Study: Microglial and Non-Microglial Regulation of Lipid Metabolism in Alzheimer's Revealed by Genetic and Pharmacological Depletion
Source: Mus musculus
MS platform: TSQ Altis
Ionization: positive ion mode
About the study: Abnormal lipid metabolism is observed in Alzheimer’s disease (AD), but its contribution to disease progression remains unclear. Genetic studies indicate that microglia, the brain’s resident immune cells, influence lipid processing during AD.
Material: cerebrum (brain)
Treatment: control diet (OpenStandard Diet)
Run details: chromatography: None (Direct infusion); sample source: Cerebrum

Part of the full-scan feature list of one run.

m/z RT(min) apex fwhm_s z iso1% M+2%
568.3 0.24 8.1e4 13 - - -
585.3 0.24 6.7e4 12 - - -
453.2 0.24 6.3e4 12 - - -
346.1 0.24 6.0e4 6 - - -
598.3 0.24 5.6e4 17 - - -
418.4 0.24 5.3e4 6 - - -
415.3 0.26 1.6e5 7 - - -
510.3 0.26 1.5e5 13 - - -
431.1 0.26 6.6e4 20 - - -
589.8 0.26 5.8e4 8 - - -
258.1 0.26 5.0e4 16 - - -
499.0 0.26 4.7e4 12 - - -
405.2 0.27 2.1e5 19 - - -
400.5 0.27 8.8e4 8 - - -
480.2 0.27 8.6e4 7 - - -
430.2 0.27 8.0e4 11 - - -
564.3 0.27 7.3e4 8 - - -
396.2 0.27 7.3e4 10 - - -
499.4 0.27 7.0e4 9 - - -
543.3 0.27 5.5e4 14 - - -
420.2 0.27 5.4e4 12 - - -
316.2 0.27 5.3e4 16 - - -
357.0 0.29 3.2e5 10 - - -
356.4 0.29 2.1e5 11 - - -
449.2 0.29 1.1e5 22 - - -
479.2 0.29 8.5e4 13 - - -
494.3 0.29 6.7e4 13 - - -
485.4 0.29 5.4e4 12 - - -
503.3 0.29 5.2e4 9 - - -
470.1 0.29 3.7e4 20 - - -
359.1 0.30 1.6e5 5 - - -
399.0 0.30 7.7e4 11 - - -
465.1 0.30 7.4e4 12 1 45 -
370.3 0.30 5.6e4 14 - - -
435.9 0.30 3.9e4 8 - - -
378.1 0.30 3.4e4 8 - - -
408.1 0.32 9.6e4 14 - - -
493.6 0.32 7.4e4 5 - - -
539.0 0.32 7.4e4 9 - - -
598.9 0.32 7.3e4 10 - - -
412.5 0.32 4.1e4 9 - - -
504.8 0.32 3.9e4 8 - - -
160.0 0.32 3.2e4 11 - - -
484.5 0.32 3.1e4 12 - - -
360.2 0.33 1.4e5 12 - - -
440.2 0.33 6.7e4 16 - - -
515.0 0.33 5.6e4 12 - - -
452.1 0.33 5.2e4 10 - - -
454.0 0.33 4.4e4 6 - - -
514.1 0.35 7.1e4 11 - - -
512.0 0.35 5.6e4 11 - - -
575.7 0.36 7.3e4 5 - - -
488.9 0.36 6.1e4 6 - - -
513.5 0.36 4.0e4 8 - - -
530.5 0.38 5.4e4 6 - - -
486.0 0.38 3.5e4 10 - - -
208.2 0.38 2.5e4 6 - - -
592.0 0.39 7.5e4 5 - - -
414.8 0.39 5.7e4 8 - - -
438.3 0.39 5.2e4 5 - - -
435.2 0.41 8.5e4 5 - - -
590.5 0.41 8.2e4 6 - - -
599.4 0.41 5.4e4 5 - - -
539.5 0.41 5.0e4 10 - - -
561.9 0.41 4.6e4 8 - - -
489.8 0.41 2.8e4 6 - - -
593.8 0.41 2.6e4 6 - - -
536.1 0.42 8.1e4 21 - - -
355.9 0.42 4.7e4 7 - - -
527.8 0.44 6.9e4 17 - - -
476.3 0.44 6.0e4 3 - - -
571.9 0.44 5.3e4 18 - - -
